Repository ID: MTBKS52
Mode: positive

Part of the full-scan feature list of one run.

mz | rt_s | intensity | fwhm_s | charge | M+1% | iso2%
136.025 | 1047 | 1.5e1 | 7 | - | - | -
407.333 | 1047 | 1.4e1 | 7 | - | - | -
619.593 | 1048 | 4.5e1 | 4 | - | - | -
690.680 | 1048 | 4.0e1 | 3 | - | - | -
625.634 | 1048 | 3.5e1 | 3 | - | - | -
401.297 | 1048 | 3.2e1 | 7 | - | - | -
712.675 | 1048 | 2.4e1 | 6 | - | - | -
477.425 | 1048 | 1.7e1 | 6 | - | - | -
366.322 | 1048 | 1.5e1 | 7 | - | - | -
674.663 | 1048 | 4.6e1 | 9 | - | - | -
563.535 | 1048 | 4.2e1 | 5 | - | - | -
561.517 | 1048 | 3.5e1 | 9 | - | - | -
733.563 | 1048 | 2.9e1 | 4 | - | - | -
518.471 | 1048 | 2.4e1 | 3 | - | - | -
124.091 | 1048 | 1.9e1 | 4 | - | - | -
500.529 | 1048 | 1.4e1 | 5 | - | - | -
692.699 | 1049 | 3.6e1 | 12 | - | - | -
700.670 | 1049 | 3.2e1 | 4 | - | - | -
226.960 | 1049 | 2.9e1 | 8 | - | - | -
413.269 | 1049 | 2.5e1 | 3 | - | - | -
694.507 | 1049 | 2.4e1 | 6 | - | - | -
645.596 | 1049 | 3.8e1 | 4 | - | - | -
760.780 | 1049 | 1.4e1 | 7 | - | - | -
658.627 | 1050 | 4.5e1 | 4 | - | - | -
672.630 | 1050 | 4.4e1 | 4 | - | - | -
572.513 | 1050 | 3.9e1 | 4 | - | - | -
656.619 | 1050 | 3.6e1 | 9 | - | - | -
627.554 | 1050 | 3.4e1 | 12 | - | - | -
612.548 | 1050 | 2.8e1 | 4 | - | - | -
273.173 | 1050 | 2.7e1 | 13 | - | - | -
429.326 | 1050 | 2.2e1 | 3 | - | - | -
709.509 | 1050 | 1.9e1 | 3 | - | - | -
543.466 | 1050 | 1.8e1 | 3 | - | - | -
331.216 | 1050 | 1.5e1 | 12 | - | - | -
475.397 | 1050 | 1.3e1 | 4 | - | - | -
607.595 | 1050 | 4.8e1 | 3 | - | - | -
629.585 | 1050 | 3.1e1 | 5 | - | - | -
521.484 | 1050 | 3.0e1 | 7 | - | - | -
523.512 | 1050 | 2.9e1 | 6 | - | - | -
583.602 | 1050 | 2.6e1 | 4 | - | - | -
726.690 | 1050 | 2.5e1 | 7 | - | - | -
544.491 | 1050 | 2.3e1 | 13 | - | - | -
541.561 | 1050 | 2.2e1 | 5 | - | - | -
623.616 | 1051 | 4.1e1 | 4 | - | - | -
690.694 | 1051 | 3.7e1 | 11 | - | - | -
525.523 | 1051 | 3.1e1 | 7 | - | - | -
754.707 | 1051 | 2.0e1 | 4 | - | - | -
514.425 | 1051 | 1.4e1 | 5 | - | - | -
147.933 | 1051 | 1.0e1 | 5 | - | - | -
581.575 | 1051 | 4.5e1 | 4 | - | - | -
313.244 | 1051 | 3.6e1 | 6 | - | - | -
445.332 | 1051 | 3.2e1 | 6 | - | - | -
626.571 | 1051 | 3.1e1 | 6 | - | - | -
708.516 | 1051 | 2.6e1 | 7 | - | - | -
707.671 | 1051 | 2.4e1 | 5 | - | - | -
543.483 | 1051 | 1.7e1 | 6 | - | - | -
750.707 | 1051 | 1.5e1 | 4 | - | - | -
528.555 | 1051 | 1.4e1 | 7 | - | - | -
250.183 | 1051 | 1.2e1 | 4 | - | - | -
631.600 | 1052 | 3.7e1 | 6 | - | - | -
443.332 | 1052 | 3.5e1 | 4 | - | - | -
513.415 | 1052 | 3.5e1 | 4 | - | - | -
704.701 | 1052 | 3.4e1 | 5 | - | - | -
587.529 | 1052 | 3.1e1 | 4 | - | - | -
625.645 | 1052 | 2.4e1 | 6 | - | - | -
487.383 | 1052 | 2.4e1 | 4 | - | - | -
763.543 | 1052 | 2.4e1 | 3 | - | - | -
498.519 | 1052 | 1.6e1 | 5 | - | - | -
635.633 | 1052 | 4.8e1 | 10 | - | - | -
560.518 | 1052 | 3.9e1 | 16 | - | - | -
510.500 | 1052 | 3.8e1 | 17 | - | - | -
663.654 | 1052 | 3.7e1 | 4 | - | - | -
514.539 | 1052 | 1.7e1 | 9 | - | - | -
501.405 | 1052 | 1.5e1 | 5 | - | - | -
355.284 | 1052 | 1.4e1 | 7 | - | - | -
424.384 | 1052 | 1.3e1 | 6 | - | - | -
508.484 | 1053 | 3.2e1 | 5 | - | - | -
659.619 | 1053 | 2.9e1 | 7 | - | - | -
597.624 | 1053 | 2.8e1 | 14 | - | - | -
687.680 | 1053 | 2.6e1 | 4 | - | - | -
571.500 | 1053 | 2.4e1 | 5 | - | - | -
103.961 | 1053 | 2.0e1 | 5 | - | - | -
695.515 | 1053 | 1.7e1 | 3 | - | - | -
623.629 | 1053 | 4.4e1 | 5 | - | - | -
603.565 | 1053 | 4.2e1 | 4 | - | - | -
563.541 | 1053 | 3.7e1 | 7 | - | - | -
534.508 | 1053 | 3.5e1 | 5 | - | - | -
663.478 | 1053 | 3.4e1 | 6 | - | - | -
696.664 | 1053 | 3.3e1 | 3 | - | - | -
599.536 | 1053 | 3.2e1 | 4 | - | - | -
520.492 | 1053 | 3.1e1 | 9 | - | - | -
532.495 | 1053 | 2.9e1 | 4 | - | - | -
341.268 | 1053 | 2.0e1 | 7 | - | - | -
102.095 | 1053 | 1.6e1 | 2 | - | - | -
499.511 | 1053 | 1.1e1 | 4 | - | - | -
595.602 | 1054 | 4.5e1 | 8 | - | - | -
565.546 | 1054 | 4.0e1 | 7 | - | - | -
559.502 | 1054 | 3.1e1 | 7 | - | - | -
136.024 | 1054 | 1.3e1 | 4 | - | - | -
540.559 | 1054 | 4.3e1 | 7 | - | - | -
357.267 | 1054 | 4.3e1 | 13 | - | - | -
665.650 | 1054 | 3.7e1 | 4 | - | - | -
585.511 | 1054 | 2.9e1 | 5 | - | - | -
569.586 | 1054 | 2.5e1 | 6 | - | - | -
528.551 | 1054 | 1.9e1 | 4 | - | - | -
147.939 | 1054 | 1.8e1 | 6 | - | - | -
494.479 | 1054 | 1.6e1 | 6 | - | - | -
513.526 | 1054 | 1.2e1 | 6 | - | - | -
402.288 | 1054 | 1.2e1 | 4 | - | - | -
445.320 | 1055 | 4.3e1 | 16 | - | - | -
637.639 | 1055 | 3.5e1 | 6 | - | - | -
102.129 | 1055 | 3.0e1 | 9 | - | - | -
415.298 | 1055 | 2.5e1 | 5 | - | - | -
478.450 | 1055 | 1.3e1 | 5 | - | - | -
500.523 | 1055 | 1.2e1 | 6 | - | - | -
402.300 | 1055 | 1.1e1 | 4 | - | - | -
385.295 | 1055 | 2.9e1 | 7 | - | - | -
537.522 | 1055 | 2.8e1 | 4 | - | - | -
145.991 | 1055 | 2.8e1 | 3 | - | - | -
555.581 | 1055 | 1.9e1 | 5 | - | - | -
549.511 | 1056 | 3.2e1 | 3 | - | - | -
473.351 | 1056 | 2.9e1 | 7 | - | - | -
679.700 | 1056 | 2.8e1 | 6 | - | - | -
653.575 | 1056 | 2.7e1 | 8 | - | - | -
399.316 | 1056 | 2.3e1 | 5 | - | - | -
707.745 | 1056 | 1.2e1 | 7 | - | - | -
475.409 | 1056 | 1.1e1 | 4 | - | - | -
313.243 | 1056 | 2.9e1 | 11 | - | - | -
533.491 | 1056 | 2.8e1 | 6 | - | - | -
533.376 | 1056 | 2.0e1 | 10 | - | - | -
147.991 | 1056 | 1.2e1 | 4 | - | - | -
567.575 | 1057 | 4.0e1 | 4 | - | - | -
401.291 | 1057 | 3.7e1 | 8 | - | - | -
586.529 | 1057 | 3.5e1 | 4 | - | - | -
362.939 | 1057 | 2.9e1 | 5 | - | - | -
708.532 | 1057 | 2.5e1 | 3 | - | - | -
583.608 | 1057 | 2.5e1 | 3 | - | - | -
158.970 | 1057 | 4.5e1 | 9 | - | - | -
672.642 | 1057 | 4.2e1 | 5 | - | - | -
562.542 | 1057 | 4.1e1 | 4 | - | - | -
682.656 | 1057 | 3.0e1 | 5 | - | - | -
468.115 | 1057 | 2.9e1 | 3 | - | - | -
641.572 | 1057 | 2.7e1 | 4 | - | - | -
498.902 | 1057 | 2.6e1 | 4 | - | - | -
556.585 | 1057 | 1.9e1 | 3 | - | - | -
401.943 | 1057 | 1.8e1 | 3 | - | - | -
326.881 | 1057 | 1.4e1 | 5 | - | - | -
798.785 | 1057 | 1.1e1 | 4 | - | - | -
129.993 | 1058 | 2.9e1 | 10 | - | - | -
701.661 | 1058 | 2.7e1 | 5 | - | - | -
469.933 | 1058 | 2.6e1 | 4 | - | - | -
694.508 | 1058 | 1.9e1 | 4 | - | - | -
528.410 | 1058 | 1.5e1 | 5 | - | - | -
628.575 | 1058 | 4.1e1 | 11 | - | - | -
639.670 | 1058 | 2.7e1 | 7 | - | - | -
505.451 | 1058 | 2.3e1 | 8 | - | - | -
242.930 | 1058 | 1.5e1 | 8 | - | - | -
430.923 | 1059 | 3.0e1 | 6 | - | - | -
643.575 | 1059 | 3.0e1 | 4 | - | - | -
569.582 | 1059 | 2.8e1 | 9 | - | - | -
217.109 | 1059 | 2.6e1 | 4 | - | - | -
634.885 | 1059 | 1.4e1 | 5 | - | - | -
135.008 | 1059 | 1.3e1 | 6 | - | - | -
607.602 | 1059 | 4.7e1 | 8 | - | - | -
694.699 | 1059 | 3.6e1 | 5 | - | - | -
684.650 | 1059 | 2.7e1 | 6 | - | - | -
516.461 | 1059 | 1.2e1 | 6 | - | - | -
631.591 | 1060 | 4.8e1 | 10 | - | - | -
633.613 | 1060 | 4.3e1 | 6 | - | - | -
553.559 | 1060 | 3.7e1 | 15 | - | - | -
535.495 | 1060 | 3.6e1 | 5 | - | - | -
716.707 | 1060 | 2.9e1 | 6 | - | - | -
480.458 | 1060 | 2.1e1 | 4 | - | - | -
468.441 | 1060 | 1.7e1 | 5 | - | - | -
483.456 | 1060 | 1.4e1 | 7 | - | - | -
490.452 | 1060 | 1.2e1 | 4 | - | - | -
661.647 | 1060 | 3.7e1 | 8 | - | - | -
629.584 | 1060 | 3.4e1 | 6 | - | - | -
523.497 | 1060 | 3.1e1 | 10 | - | - | -
503.425 | 1060 | 1.6e1 | 5 | - | - | -
530.457 | 1060 | 1.6e1 | 5 | - | - | -
402.298 | 1060 | 1.3e1 | 4 | - | - | -
601.544 | 1061 | 3.9e1 | 12 | - | - | -
750.532 | 1061 | 3.1e1 | 4 | - | - | -
657.596 | 1061 | 2.9e1 | 4 | - | - | -
705.543 | 1061 | 2.8e1 | 9 | - | - | -
685.447 | 1061 | 2.3e1 | 6 | - | - | -
304.980 | 1061 | 2.0e1 | 11 | - | - | -
661.633 | 1061 | 3.6e1 | 9 | - | - | -
585.519 | 1061 | 3.5e1 | 9 | - | - | -
659.607 | 1061 | 3.1e1 | 6 | - | - | -
663.481 | 1061 | 2.9e1 | 3 | - | - | -
599.534 | 1062 | 4.3e1 | 5 | - | - | -
641.583 | 1062 | 3.4e1 | 15 | - | - | -
695.494 | 1062 | 2.2e1 | 6 | - | - | -
689.571 | 1062 | 2.1e1 | 5 | - | - | -
712.680 | 1062 | 2.1e1 | 3 | - | - | -
494.465 | 1062 | 1.9e1 | 8 | - | - | -
135.006 | 1062 | 1.3e1 | 6 | - | - | -
534.507 | 1062 | 4.5e1 | 11 | - | - | -
406.339 | 1062 | 3.2e1 | 11 | - | - | -
714.661 | 1062 | 2.8e1 | 5 | - | - | -
763.540 | 1062 | 2.7e1 | 6 | - | - | -
696.659 | 1062 | 2.1e1 | 3 | - | - | -
500.523 | 1062 | 1.7e1 | 5 | - | - | -
701.554 | 1062 | 1.2e1 | 5 | - | - | -
619.600 | 1063 | 4.1e1 | 5 | - | - | -
575.536 | 1063 | 3.7e1 | 12 | - | - | -
559.501 | 1063 | 3.3e1 | 5 | - | - | -
704.704 | 1063 | 3.2e1 | 5 | - | - | -
700.674 | 1063 | 3.1e1 | 5 | - | - | -
495.461 | 1063 | 2.3e1 | 4 | - | - | -
429.326 | 1063 | 2.3e1 | 10 | - | - | -
496.489 | 1063 | 2.2e1 | 5 | - | - | -
339.348 | 1063 | 1.7e1 | 7 | - | - | -
499.388 | 1063 | 1.5e1 | 5 | - | - | -
477.419 | 1063 | 1.3e1 | 5 | - | - | -
621.609 | 1063 | 4.2e1 | 7 | - | - | -
510.501 | 1063 | 4.0e1 | 5 | - | - | -
765.528 | 1063 | 2.3e1 | 4 | - | - | -
558.511 | 1063 | 1.9e1 | 9 | - | - | -
273.172 | 1063 | 1.9e1 | 5 | - | - | -
250.180 | 1063 | 1.5e1 | 5 | - | - | -
573.505 | 1064 | 4.8e1 | 4 | - | - | -
686.655 | 1064 | 3.7e1 | 7 | - | - | -
217.107 | 1064 | 2.9e1 | 8 | - | - | -
543.466 | 1064 | 2.7e1 | 2 | - | - | -
658.634 | 1064 | 4.8e1 | 6 | - | - | -
708.534 | 1064 | 2.9e1 | 3 | - | - | -
371.281 | 1064 | 2.0e1 | 12 | - | - | -
546.505 | 1065 | 3.4e1 | 5 | - | - | -
687.663 | 1065 | 2.9e1 | 5 | - | - | -
544.477 | 1065 | 2.4e1 | 6 | - | - | -
732.743 | 1065 | 2.2e1 | 6 | - | - | -
678.513 | 1065 | 1.5e1 | 4 | - | - | -
261.137 | 1065 | 1.2e1 | 4 | - | - | -
575.530 | 1065 | 3.9e1 | 3 | - | - | -
631.585 | 1065 | 3.7e1 | 5 | - | - | -
535.508 | 1065 | 3.4e1 | 4 | - | - | -
514.531 | 1065 | 2.4e1 | 2 | - | - | -
506.468 | 1065 | 2.3e1 | 6 | - | - | -
530.480 | 1065 | 1.8e1 | 4 | - | - | -
672.552 | 1065 | 1.8e1 | 4 | - | - | -
744.740 | 1065 | 1.7e1 | 4 | - | - | -
170.102 | 1065 | 1.4e1 | 5 | - | - | -
565.552 | 1066 | 4.8e1 | 11 | - | - | -
574.534 | 1066 | 4.7e1 | 6 | - | - | -
553.559 | 1066 | 4.4e1 | 3 | - | - | -
587.519 | 1066 | 4.4e1 | 3 | - | - | -
621.619 | 1066 | 4.3e1 | 4 | - | - | -
549.516 | 1066 | 4.3e1 | 8 | - | - | -
551.537 | 1066 | 4.1e1 | 4 | - | - | -
645.613 | 1066 | 3.8e1 | 4 | - | - | -
357.267 | 1066 | 3.7e1 | 8 | - | - | -
658.617 | 1066 | 3.7e1 | 4 | - | - | -
791.607 | 1066 | 1.0e1 | 4 | - | - | -
601.549 | 1067 | 4.0e1 | 5 | - | - | -
613.543 | 1067 | 3.7e1 | 4 | - | - | -
570.593 | 1067 | 3.1e1 | 4 | - | - | -
659.622 | 1067 | 2.6e1 | 4 | - | - | -
705.706 | 1067 | 2.4e1 | 4 | - | - | -
391.290 | 1067 | 2.3e1 | 3 | - | - | -
677.492 | 1067 | 1.8e1 | 3 | - | - | -
511.501 | 1067 | 1.8e1 | 6 | - | - | -
571.616 | 1067 | 1.3e1 | 4 | - | - | -
517.443 | 1067 | 2.4e1 | 6 | - | - | -
694.507 | 1067 | 2.1e1 | 4 | - | - | -
715.216 | 1067 | 1.0e1 | 4 | - | - | -
559.502 | 1068 | 3.0e1 | 3 | - | - | -
570.486 | 1068 | 2.9e1 | 5 | - | - | -
519.466 | 1068 | 2.8e1 | 10 | - | - | -
543.454 | 1068 | 2.1e1 | 2 | - | - | -
677.668 | 1068 | 4.0e1 | 5 | - | - | -
484.835 | 1068 | 3.7e1 | 3 | - | - | -
760.598 | 1069 | 3.1e1 | 5 | - | - | -
422.802 | 1069 | 4.8e1 | 2 | - | - | -
103.508 | 1069 | 4.4e1 | 2 | - | - | -
265.881 | 1069 | 4.2e1 | 3 | - | - | -
109.967 | 1069 | 4.1e1 | 3 | - | - | -
336.889 | 1069 | 3.3e1 | 3 | - | - | -
183.971 | 1070 | 4.8e1 | 3 | - | - | -
158.007 | 1070 | 4.3e1 | 4 | - | - | -
108.965 | 1070 | 2.1e1 | 5 | - | - | -
142.965 | 1071 | 3.8e1 | 3 | - | - | -
434.724 | 1071 | 2.6e1 | 5 | - | - | -
229.872 | 1071 | 1.9e1 | 3 | - | - | -
126.970 | 1071 | 3.6e1 | 7 | - | - | -
196.002 | 1071 | 2.4e1 | 2 | - | - | -
124.960 | 1072 | 2.6e1 | 4 | - | - | -
465.795 | 1072 | 2.3e1 | 4 | - | - | -
225.896 | 1072 | 1.6e1 | 4 | - | - | -
459.742 | 1072 | 1.1e1 | 5 | - | - | -
313.817 | 1072 | 4.8e1 | 5 | - | - | -
286.887 | 1072 | 3.0e1 | 5 | - | - | -
139.472 | 1073 | 1.6e1 | 5 | - | - | -
527.688 | 1073 | 1.1e1 | 4 | - | - | -
293.867 | 1073 | 2.9e1 | 6 | - | - | -
399.842 | 1074 | 1.0e1 | 3 | - | - | -
594.626 | 1074 | 8.1e0 | 5 | - | - | -
294.868 | 1075 | 2.7e1 | 5 | - | - | -
129.955 | 1075 | 1.8e1 | 6 | - | - | -
249.929 | 1075 | 9.1e0 | 2 | - | - | -
117.957 | 1075 | 1.4e1 | 5 | - | - | -
102.015 | 1075 | 8.7e0 | 5 | - | - | -
271.906 | 1076 | 2.3e1 | 5 | - | - | -
129.959 | 1076 | 2.3e1 | 9 | - | - | -
139.998 | 1076 | 2.1e1 | 4 | - | - | -
187.961 | 1076 | 1.6e1 | 4 | - | - | -
125.476 | 1076 | 1.2e1 | 3 | - | - | -
113.015 | 1076 | 1.0e1 | 5 | - | - | -
137.992 | 1076 | 2.6e1 | 5 | - | - | -
109.522 | 1076 | 1.0e1 | 4 | - | - | -
130.011 | 1077 | 1.8e1 | 8 | - | - | -
151.954 | 1077 | 1.4e1 | 4 | - | - | -
570.717 | 1077 | 1.0e1 | 3 | - | - | -
112.522 | 1077 | 9.1e0 | 7 | - | - | -
110.522 | 1077 | 3.5e1 | 12 | - | - | -
263.869 | 1077 | 3.2e1 | 5 | - | - | -
155.986 | 1077 | 3.1e1 | 5 | - | - | -
262.866 | 1077 | 3.0e1 | 6 | - | - | -
404.813 | 1077 | 1.9e1 | 4 | - | - | -
313.908 | 1077 | 1.1e1 | 3 | - | - | -
185.991 | 1077 | 8.1e0 | 5 | - | - | -
304.899 | 1078 | 4.6e1 | 3 | - | - | -
512.825 | 1078 | 3.3e1 | 4 | - | - | -
109.021 | 1078 | 1.9e1 | 7 | - | - | -
268.892 | 1078 | 1.1e1 | 4 | - | - | -
420.793 | 1078 | 2.1e1 | 5 | - | - | -
714.571 | 1078 | 9.1e0 | 5 | - | - | -
275.892 | 1079 | 4.8e1 | 5 | - | - | -
363.800 | 1079 | 4.4e1 | 4 | - | - | -
141.000 | 1079 | 2.3e1 | 5 | - | - | -
103.957 | 1079 | 9.1e0 | 6 | - | - | -
494.821 | 1079 | 3.6e1 | 6 | - | - | -
217.866 | 1079 | 1.4e1 | 4 | - | - | -
148.471 | 1079 | 1.3e1 | 5 | - | - | -
332.811 | 1079 | 9.9e0 | 5 | - | - | -
127.458 | 1080 | 1.6e1 | 6 | - | - | -
642.655 | 1080 | 1.1e1 | 4 | - | - | -
247.864 | 1080 | 9.1e0 | 5 | - | - | -
127.461 | 1081 | 2.0e1 | 12 | - | - | -
176.974 | 1081 | 1.4e1 | 8 | - | - | -
180.997 | 1081 | 1.3e1 | 9 | - | - | -
167.986 | 1081 | 8.1e0 | 3 | - | - | -
112.019 | 1081 | 2.6e1 | 11 | - | - | -
158.006 | 1081 | 2.2e1 | 6 | - | - | -
334.790 | 1081 | 1.1e1 | 9 | - | - | -
570.684 | 1081 | 1.0e1 | 5 | - | - | -
435.730 | 1081 | 8.1e0 | 7 | - | - | -
117.940 | 1082 | 3.3e1 | 8 | - | - | -
285.898 | 1082 | 2.4e1 | 4 | - | - | -
300.906 | 1082 | 1.9e1 | 5 | - | - | -
310.850 | 1082 | 9.1e0 | 7 | - | - | -
109.981 | 1082 | 1.5e1 | 3 | - | - | -
288.896 | 1083 | 2.0e1 | 7 | - | - | -
102.019 | 1083 | 1.6e1 | 6 | - | - | -
257.885 | 1083 | 1.6e1 | 3 | - | - | -
206.927 | 1083 | 1.1e1 | 4 | - | - | -
256.893 | 1084 | 3.1e1 | 9 | - | - | -
140.965 | 1084 | 2.7e1 | 5 | - | - | -
183.994 | 1084 | 2.0e1 | 8 | - | - | -
139.002 | 1084 | 1.4e1 | 5 | - | - | -
149.994 | 1084 | 8.1e0 | 3 | - | - | -
410.800 | 1084 | 1.2e1 | 3 | - | - | -
304.901 | 1085 | 3.4e1 | 6 | - | - | -
318.801 | 1085 | 3.0e1 | 5 | - | - | -
276.898 | 1085 | 2.0e1 | 3 | - | - | -
217.863 | 1085 | 1.5e1 | 6 | - | - | -
238.379 | 1085 | 1.4e1 | 5 | - | - | -
127.966 | 1085 | 1.0e1 | 4 | - | - | -
172.964 | 1085 | 1.0e1 | 8 | - | - | -
130.014 | 1085 | 8.9e0 | 6 | - | - | -
259.896 | 1086 | 4.7e1 | 11 | - | - | -
509.730 | 1086 | 2.4e1 | 17 | - | - | -
100.509 | 1086 | 1.7e1 | 5 | - | - | -
102.014 | 1086 | 1.0e1 | 3 | - | - | -
274.863 | 1086 | 8.1e0 | 5 | - | - | -
453.785 | 1086 | 3.4e1 | 5 | - | - | -
115.971 | 1087 | 4.5e1 | 18 | - | - | -
480.723 | 1087 | 3.0e1 | 7 | - | - | -
262.872 | 1087 | 2.2e1 | 4 | - | - | -
126.968 | 1087 | 1.9e1 | 5 | - | - | -
244.878 | 1088 | 2.8e1 | 4 | - | - | -
597.649 | 1088 | 2.1e1 | 4 | - | - | -
263.871 | 1088 | 4.1e1 | 12 | - | - | -
171.995 | 1088 | 2.4e1 | 6 | - | - | -
364.800 | 1088 | 1.0e1 | 3 | - | - | -
124.962 | 1088 | 9.1e0 | 9 | - | - | -
102.018 | 1088 | 8.1e0 | 4 | - | - | -
263.876 | 1089 | 4.1e1 | 6 | - | - | -
291.864 | 1089 | 1.3e1 | 4 | - | - | -
410.787 | 1089 | 1.2e1 | 5 | - | - | -
160.980 | 1089 | 8.8e0 | 4 | - | - | -
143.966 | 1090 | 3.8e1 | 8 | - | - | -
481.731 | 1090 | 1.5e1 | 4 | - | - | -
141.004 | 1090 | 9.1e0 | 6 | - | - | -
507.748 | 1090 | 9.1e0 | 5 | - | - | -
136.464 | 1090 | 8.1e0 | 8 | - | - | -
303.892 | 1090 | 3.3e1 | 4 | - | - | -
304.896 | 1090 | 3.0e1 | 4 | - | - | -
